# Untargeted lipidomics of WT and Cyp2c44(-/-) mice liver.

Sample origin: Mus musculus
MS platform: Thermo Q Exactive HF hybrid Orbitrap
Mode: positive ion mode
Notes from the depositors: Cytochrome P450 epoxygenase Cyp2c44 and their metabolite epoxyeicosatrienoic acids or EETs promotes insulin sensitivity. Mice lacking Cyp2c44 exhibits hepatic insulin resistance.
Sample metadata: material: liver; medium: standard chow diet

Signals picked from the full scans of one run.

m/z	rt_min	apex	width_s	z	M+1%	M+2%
347.185	7.91	6.9e6	4	1	18	-
652.479	7.91	5.6e6	9	1	35	-
289.179	7.91	5.1e6	7	1	20	-
850.546	7.91	2.1e6	4	1	42	-
700.552	7.91	2.0e6	8	-	-	-
549.523	7.91	1.7e6	4	-	-	-
739.507	7.91	1.5e6	4	-	-	-
552.158	7.91	1.3e6	5	-	-	-
349.201	7.91	1.1e6	7	-	-	-
450.726	7.91	1.0e6	7	-	-	-
589.483	7.92	5.2e6	7	-	-	-
479.481	7.92	4.9e6	4	1	30	-
674.535	7.92	1.5e6	28	-	-	-
648.484	7.92	1.4e6	6	-	-	-
565.461	7.92	1.2e6	5	-	-	-
889.634	7.92	1.2e6	3	-	-	-
808.513	7.93	1.0e7	4	1	42	13
778.504	7.93	7.8e6	3	1	40	-
874.545	7.93	5.7e6	4	1	51	-
642.531	7.93	4.2e6	4	1	40	-
870.601	7.93	3.6e6	3	1	51	-
1020.823	7.93	2.0e6	3	1	74	-
596.561	7.93	2.0e6	4	-	-	-
661.528	7.93	1.5e6	3	-	-	-
652.515	7.93	1.5e6	7	1	48	-
547.506	7.93	1.4e6	8	-	-	-
650.609	7.93	1.0e6	3	-	-	-
507.476	7.93	9.9e5	4	-	-	-
213.645	7.93	9.8e5	3	-	-	-
736.492	7.95	9.8e6	4	1	49	19
864.591	7.95	9.6e6	4	1	57	-
880.586	7.95	7.6e6	3	1	57	16
790.539	7.95	5.9e6	5	1	57	-
668.546	7.95	3.4e6	8	1	47	26
746.150	7.95	3.0e6	5	1	64	56
841.580	7.95	2.9e6	5	-	-	-
459.346	7.95	2.0e6	8	1	36	-
800.544	7.95	1.9e6	6	-	-	-
600.462	7.95	1.9e6	5	-	-	-
213.638	7.95	1.4e6	3	-	-	-
219.138	7.95	1.4e6	3	-	-	-
671.243	7.95	9.7e5	7	-	-	-
814.560	7.96	6.8e6	4	1	46	-
526.518	7.96	3.1e6	3	-	-	-
510.415	7.96	2.9e6	5	1	40	-
666.531	7.96	2.6e6	4	1	34	-
698.455	7.96	2.6e6	4	-	-	-
681.428	7.96	1.7e6	3	-	-	-
300.991	7.96	1.4e6	12	-	-	-
719.571	7.96	1.1e6	3	-	-	-
347.221	7.96	1.0e6	5	-	-	-
794.532	7.96	9.6e5	3	-	-	-
1560.094	7.97	8.4e6	4	1	81	44
1558.081	7.97	4.4e6	4	1	95	-
786.565	7.97	4.4e6	5	1	44	-
876.559	7.97	3.1e6	6	1	51	-
470.365	7.97	2.9e6	4	-	-	-
1582.080	7.97	2.7e6	4	1	111	-
1535.087	7.97	1.5e6	3	-	-	-
618.474	7.97	1.5e6	6	-	-	-
670.242	7.97	1.3e6	6	-	-	-
429.372	7.99	6.4e6	4	1	32	-
622.504	7.99	6.3e6	8	-	-	-
201.134	7.99	4.7e6	4	-	-	-
784.548	7.99	3.9e6	9	1	55	-
201.140	7.99	3.7e6	4	-	-	-
782.496	7.99	2.8e6	4	1	43	23
810.564	7.99	2.5e6	4	-	-	-
920.587	7.99	2.3e6	5	1	53	-
201.385	7.99	2.3e6	5	-	-	-
201.391	7.99	1.9e6	4	-	-	-
805.629	7.99	1.7e6	4	-	-	-
885.550	7.99	1.6e6	7	-	-	-
716.521	7.99	1.1e6	4	-	-	-
776.582	8.01	9.5e6	4	1	42	-
924.730	8.01	7.3e6	8	1	60	22
571.435	8.01	6.8e6	5	1	39	-
652.551	8.01	4.0e6	9	1	43	15
617.515	8.01	3.0e6	7	1	45	-
626.536	8.01	2.6e6	9	-	-	-
846.601	8.01	2.1e6	3	1	57	-
591.499	8.01	1.9e6	5	-	-	-
834.530	8.01	1.5e6	3	-	-	-
824.543	8.01	1.5e6	7	1	61	-
664.515	8.01	1.3e6	8	1	60	-
752.523	8.01	1.2e6	6	-	-	-
691.540	8.01	1.2e6	3	1	51	-
766.540	8.02	8.8e6	7	1	46	-
215.179	8.02	2.8e6	6	1	19	-
517.343	8.02	2.6e6	7	1	41	-
534.370	8.02	2.3e6	7	-	-	-
500.446	8.02	2.0e6	3	-	-	-
599.503	8.02	1.9e6	6	-	-	-
483.418	8.02	1.9e6	4	-	-	-
712.492	8.02	1.7e6	6	-	-	-
790.562	8.03	9.5e6	3	1	43	-
724.469	8.03	2.8e6	4	1	46	-
607.495	8.03	1.5e6	7	-	-	-
771.516	8.03	1.5e6	3	-	-	-
717.557	8.03	1.3e6	5	1	51	-
337.273	8.03	1.2e6	4	-	-	-
381.300	8.03	1.1e6	8	-	-	-
844.549	8.04	9.1e6	4	1	54	18
694.460	8.04	9.0e6	4	1	44	-
207.638	8.04	7.2e6	4	2	17	-
207.645	8.04	5.3e6	4	2	15	-
207.889	8.04	4.0e6	4	-	-	-
207.895	8.04	2.8e6	4	-	-	-
633.509	8.04	2.0e6	5	-	-	-
478.388	8.04	1.9e6	9	1	30	-
748.548	8.04	1.9e6	4	-	-	-
852.550	8.04	1.5e6	8	1	81	-
838.542	8.04	1.3e6	4	-	-	-
677.432	8.04	1.3e6	4	-	-	-
587.467	8.06	7.7e6	8	1	39	-
650.536	8.06	5.5e6	10	1	39	-
938.746	8.06	5.1e6	6	1	53	21
840.589	8.06	3.7e6	4	1	55	-
626.478	8.06	2.0e6	4	-	-	-
838.596	8.06	1.4e6	6	-	-	-
575.464	8.06	1.2e6	9	-	-	-
627.540	8.06	1.1e6	8	-	-	-
1524.002	8.08	7.0e6	3	1	90	44
809.588	8.08	4.8e6	3	-	-	-
1592.065	8.08	4.5e6	3	1	108	-
736.491	8.08	4.3e6	4	1	53	-
848.543	8.08	2.9e6	2	-	-	-
925.272	8.08	2.9e6	3	1	79	-
924.270	8.08	2.8e6	3	-	-	-
666.494	8.08	2.4e6	8	1	39	-
926.576	8.08	2.2e6	4	1	56	-
624.593	8.08	1.5e6	8	1	58	-
883.534	8.08	1.4e6	3	-	-	-
617.441	8.08	1.3e6	10	-	-	-
594.582	8.08	9.7e5	10	-	-	-
1542.050	8.09	8.4e6	3	1	94	-
1584.097	8.09	4.9e6	3	1	97	-
623.505	8.09	3.8e6	7	-	-	-
835.561	8.09	3.6e6	3	-	-	-
1566.047	8.09	2.9e6	3	1	129	-
1534.081	8.09	2.3e6	3	1	88	-
811.555	8.09	1.8e6	3	-	-	-
678.510	8.09	1.4e6	8	-	-	-
821.589	8.09	1.2e6	9	-	-	-
704.523	8.10	9.4e6	4	1	43	9
1560.097	8.10	7.8e6	4	1	85	-
590.480	8.10	4.4e6	6	1	31	-
592.493	8.10	4.2e6	6	1	45	9
1571.005	8.10	3.2e6	3	-	-	-
780.975	8.10	1.2e6	8	-	-	-
573.451	8.12	8.0e6	6	1	44	-
802.597	8.12	7.7e6	8	1	44	-
539.445	8.12	7.5e6	6	-	-	-
283.205	8.12	6.6e6	7	1	18	-
624.521	8.12	3.8e6	9	-	-	-
823.562	8.12	3.0e6	4	-	-	-
1550.015	8.12	1.9e6	4	-	-	-
583.472	8.12	1.4e6	5	1	35	-
521.434	8.12	1.4e6	5	-	-	-
936.747	8.12	1.4e6	9	1	59	-
750.589	8.12	1.0e6	9	-	-	-
462.146	8.13	5.6e6	6	1	36	24
742.539	8.13	4.9e6	8	1	46	-
790.575	8.13	4.8e6	6	1	48	-
1568.062	8.13	4.0e6	8	1	98	-
842.590	8.13	2.1e6	5	1	45	-
821.550	8.13	1.9e6	4	-	-	-
347.185	8.13	1.8e6	5	-	-	-
1598.119	8.13	1.6e6	4	-	-	-
1573.103	8.13	1.3e6	6	-	-	-
839.554	8.15	7.9e6	4	1	53	-
1594.080	8.15	6.6e6	4	1	99	-
852.610	8.15	6.5e6	5	1	47	-
201.638	8.15	6.3e6	4	2	13	-
201.644	8.15	4.8e6	4	-	-	-
201.889	8.15	3.3e6	4	-	-	-
201.895	8.15	2.4e6	4	-	-	-
882.599	8.15	2.4e6	5	1	56	-
606.509	8.15	2.2e6	7	1	44	-
865.573	8.15	2.0e6	5	-	-	-
866.593	8.15	1.7e6	4	-	-	-
828.555	8.15	1.3e6	4	-	-	-
1523.082	8.15	1.1e6	8	-	-	-
512.431	8.15	1.0e6	4	-	-	-
1586.112	8.17	9.8e6	7	1	108	-
1544.064	8.17	5.9e6	7	1	97	-
1486.081	8.17	5.6e6	6	1	100	-
1548.092	8.17	2.6e6	4	1	111	-
764.559	8.17	2.1e6	7	1	52	-
848.580	8.18	3.7e6	4	1	46	-
1510.080	8.18	3.0e6	6	1	105	-
429.372	8.18	2.5e6	6	1	41	-
638.537	8.18	1.5e6	6	1	50	-
844.586	8.18	1.5e6	6	1	47	-
552.462	8.18	1.3e6	6	-	-	-
475.377	8.20	8.1e6	10	1	31	7
859.535	8.20	5.6e6	6	1	54	14
315.195	8.20	5.0e6	6	1	22	-
824.578	8.20	4.3e6	4	1	53	-
267.210	8.20	3.3e6	5	1	24	-
1518.049	8.20	2.9e6	7	1	88	-
1494.051	8.20	1.9e6	5	1	93	32
705.554	8.20	1.6e6	4	-	-	-
820.168	8.20	1.5e6	7	1	51	60
599.503	8.21	7.1e6	6	1	46	15
1520.063	8.21	4.0e6	5	1	88	-
816.592	8.21	3.7e6	5	-	-	-
625.521	8.21	3.1e6	6	1	38	-
814.539	8.21	3.1e6	5	1	51	-
602.478	8.21	2.3e6	7	1	35	-
885.552	8.21	2.0e6	5	1	60	-
567.477	8.21	1.3e6	5	1	42	-
934.738	8.21	1.2e6	11	-	-	-
822.600	8.25	8.3e6	4	1	51	-
1550.112	8.25	5.6e6	3	-	-	-
750.509	8.25	5.5e6	3	1	51	-
784.516	8.25	5.1e6	5	1	47	-
704.524	8.25	4.4e6	4	1	44	-
810.527	8.25	3.4e6	4	-	-	-
1524.097	8.25	2.2e6	5	-	-	-
626.180	8.25	2.1e6	4	3	58	-
628.494	8.25	1.6e6	5	-	-	-
700.236	8.26	6.7e6	4	-	-	-
701.237	8.26	4.9e6	4	1	72	-
1574.111	8.26	3.6e6	4	1	102	68
1395.003	8.26	1.9e6	6	-	-	-
776.522	8.26	1.4e6	7	-	-	-
1556.069	8.26	1.0e6	6	1	81	-
201.889	8.28	7.1e6	7	-	-	-
806.642	8.28	5.8e6	6	1	48	-
208.142	8.28	1.7e6	9	-	-	-
208.393	8.28	9.7e5	7	-	-	-
806.685	8.30	3.1e6	7	-	-	-
806.735	8.30	1.4e6	6	-	-	-
1550.112	8.33	8.0e6	4	1	105	50
201.645	8.33	8.0e6	7	2	30	-
800.888	8.33	4.9e6	5	-	-	-
1570.081	8.33	4.7e6	7	1	96	-
1544.065	8.33	4.3e6	4	1	105	-
812.315	8.33	4.3e6	5	1	50	-
201.895	8.33	3.8e6	7	-	-	-
801.880	8.33	2.4e6	5	-	-	-
852.558	8.33	1.6e6	5	1	65	-
208.148	8.33	1.2e6	8	-	-	-
680.526	8.35	1.0e7	3	-	-	-
818.569	8.35	7.5e6	3	-	-	-
1576.127	8.35	6.7e6	4	1	89	50
714.507	8.35	5.6e6	4	1	46	15
780.554	8.35	3.9e6	4	1	58	-
902.576	8.35	3.0e6	4	-	-	-
1520.069	8.35	2.8e6	5	1	74	-
826.593	8.35	1.9e6	6	-	-	-
489.392	8.35	1.6e6	6	-	-	-
269.226	8.35	1.4e6	4	-	-	-
828.554	8.35	1.1e6	4	-	-	-
1522.077	8.37	6.0e6	4	-	-	-
285.221	8.37	5.2e6	3	1	19	-
720.574	8.37	4.3e6	3	-	-	-
792.591	8.37	4.0e6	4	1	52	-
539.445	8.37	3.5e6	3	1	43	-
766.575	8.37	3.4e6	4	1	49	-
604.494	8.37	3.4e6	4	-	-	-
202.141	8.37	3.3e6	7	-	-	-
1526.111	8.37	2.4e6	4	1	101	-
606.510	8.37	2.0e6	4	-	-	-
267.210	8.37	2.0e6	5	-	-	-
333.206	8.37	1.8e6	3	-	-	-
1538.111	8.37	1.5e6	4	1	117	-
283.205	8.37	1.4e6	6	-	-	-
555.477	8.37	1.3e6	3	-	-	-
814.346	8.37	1.1e6	10	-	-	-
809.009	8.37	1.1e6	9	-	-	-
808.442	8.37	1.1e6	7	-	-	-
752.524	8.37	1.0e6	4	-	-	-
808.494	8.38	2.8e6	7	-	-	-
202.393	8.38	1.3e6	5	-	-	-
778.132	8.38	1.3e6	4	-	-	-
789.072	8.38	1.2e6	4	-	-	-
202.399	8.38	9.8e5	6	-	-	-
788.014	8.40	2.6e6	4	-	-	-
777.184	8.40	2.5e6	4	-	-	-
789.027	8.40	1.2e6	4	-	-	-
778.176	8.40	1.2e6	4	-	-	-
783.642	8.42	3.9e6	5	-	-	-
1572.095	8.44	1.0e7	4	1	97	49
706.540	8.44	9.2e6	4	1	46	-
541.461	8.44	9.0e6	4	1	36	-
790.575	8.44	9.0e6	4	1	49	-
834.220	8.44	5.8e6	4	1	81	66
1496.065	8.44	4.0e6	4	1	92	60
523.450	8.44	3.7e6	4	1	39	-
580.494	8.44	1.2e6	3	-	-	-
782.415	8.44	1.1e6	5	-	-	-
1578.143	8.45	5.8e6	4	1	110	60
656.525	8.45	5.3e6	4	-	-	-
1529.036	8.45	4.9e6	9	-	-	-
1554.044	8.45	2.9e6	4	1	86	-
818.606	8.45	2.2e6	9	-	-	-
775.258	8.45	1.1e6	4	-	-	-
928.594	8.45	1.1e6	3	-	-	-
759.493	8.47	3.2e6	8	-	-	-
300.989	8.47	2.4e6	11	-	-	-
379.276	8.49	1.7e6	5	-	-	-
379.026	8.49	1.7e6	5	2	45	-
1517.360	8.49	1.6e6	4	-	-	-
1515.900	8.49	1.4e6	5	1	104	-
379.041	8.49	9.6e5	5	2	47	-
836.546	8.50	4.4e6	5	1	52	-
1461.134	8.50	3.3e6	5	1	103	50
738.646	8.50	1.4e6	6	1	46	-
759.964	8.50	1.3e6	6	-	-	-
758.490	8.52	7.2e6	8	-	-	-
758.506	8.52	5.0e6	8	-	-	-
758.467	8.52	2.6e6	8	1	46	-
758.697	8.52	2.4e6	7	1	47	-
758.423	8.52	1.5e6	7	1	48	-
1567.147	8.54	6.0e6	4	-	-	-
1528.033	8.54	4.6e6	9	-	-	-
300.993	8.54	1.8e6	5	-	-	-
627.534	8.54	1.4e6	5	1	43	-
887.565	8.54	9.7e5	6	1	65	-
819.611	8.54	9.6e5	9	-	-	-
1525.097	8.55	1.0e7	6	1	53	-
792.590	8.55	7.1e6	5	1	60	-
1530.044	8.55	4.5e6	5	1	84	71
1423.073	8.55	2.6e6	4	-	-	-
729.590	8.55	1.6e6	5	1	42	-
770.570	8.55	1.2e6	5	-	-	-
1498.082	8.56	5.8e6	3	1	94	45
1506.046	8.56	5.0e6	3	1	85	-
1555.149	8.56	4.0e6	5	1	76	46
1504.033	8.56	3.5e6	3	1	88	-
823.604	8.56	3.1e6	3	-	-	-
744.556	8.56	2.8e6	3	-	-	-
1530.145	8.56	2.2e6	4	-	-	-
1536.097	8.56	1.5e6	3	1	100	-
769.550	8.56	1.1e6	3	-	-	-
812.545	8.58	9.8e6	3	1	47	13
1574.112	8.58	8.3e6	3	1	98	78
752.609	8.58	2.6e6	5	-	-	-
1480.033	8.58	2.4e6	3	1	95	-
1504.129	8.58	1.1e6	3	-	-	-
1598.111	8.58	1.0e6	3	-	-	-
720.554	8.59	9.0e6	6	1	47	13
778.539	8.59	5.9e6	5	1	47	-
1580.161	8.59	5.4e6	6	1	88	-
1587.204	8.59	4.8e6	4	1	98	-
820.623	8.59	3.5e6	6	1	63	-
600.498	8.59	3.4e6	6	1	46	-
880.591	8.59	2.2e6	5	1	58	-
774.546	8.59	1.9e6	5	1	52	-
208.646	8.61	1.0e7	5	2	15	-
748.529	8.61	8.6e6	5	1	53	-
208.653	8.61	7.3e6	5	2	15	-
203.179	8.61	7.0e6	5	1	17	-
208.897	8.61	5.3e6	5	-	-	-
208.903	8.61	3.8e6	5	-	-	-
690.509	8.61	9.8e5	5	-	-	-
285.221	8.63	5.0e6	5	1	28	-
300.988	8.63	3.0e6	11	-	-	-
606.509	8.63	2.9e6	4	1	41	-
708.557	8.63	2.2e6	5	1	50	-
550.628	8.63	1.3e6	4	-	-	-
1432.035	8.64	9.3e6	4	1	87	35
854.627	8.64	9.0e6	2	1	45	-
267.210	8.64	7.2e6	4	1	19	-
742.575	8.64	6.4e6	4	1	50	-
1458.050	8.64	6.4e6	4	1	90	42
908.240	8.64	5.7e6	4	-	-	-
718.573	8.64	5.6e6	4	1	50	-
909.241	8.64	5.3e6	4	1	78	44
1488.097	8.64	5.1e6	4	1	70	-
692.560	8.64	4.1e6	4	-	-	-
1482.049	8.64	4.0e6	4	1	85	80
788.545	8.64	3.9e6	4	-	-	-
539.445	8.64	3.8e6	4	-	-	-
862.629	8.64	3.7e6	7	1	57	-
806.570	8.64	3.2e6	9	1	54	-
567.477	8.64	2.9e6	4	1	33	-
369.351	8.64	2.1e6	5	-	-	-
1508.060	8.64	2.1e6	6	1	82	59
620.526	8.64	1.9e6	3	-	-	-
824.615	8.64	1.8e6	6	-	-	-
1514.113	8.64	1.7e6	7	1	86	-
806.609	8.64	1.4e6	4	-	-	-
1501.101	8.64	1.2e6	4	1	105	-
1538.104	8.64	1.1e6	6	-	-	-
549.465	8.64	1.1e6	4	-	-	-
521.434	8.64	1.1e6	4	-	-	-
906.608	8.66	9.5e6	4	1	60	-
1582.177	8.66	8.8e6	4	1	90	-
828.611	8.66	8.6e6	4	1	61	-
768.552	8.66	8.0e6	5	1	44	-
750.545	8.66	6.2e6	5	1	43	15
849.274	8.66	2.4e6	2	-	-	-
337.273	8.66	1.9e6	4	-	-	-
918.609	8.66	1.5e6	3	-	-	-
776.559	8.66	1.1e6	5	-	-	-
780.551	8.66	1.0e6	9	1	67	-
202.646	8.67	1.0e7	4	2	13	-
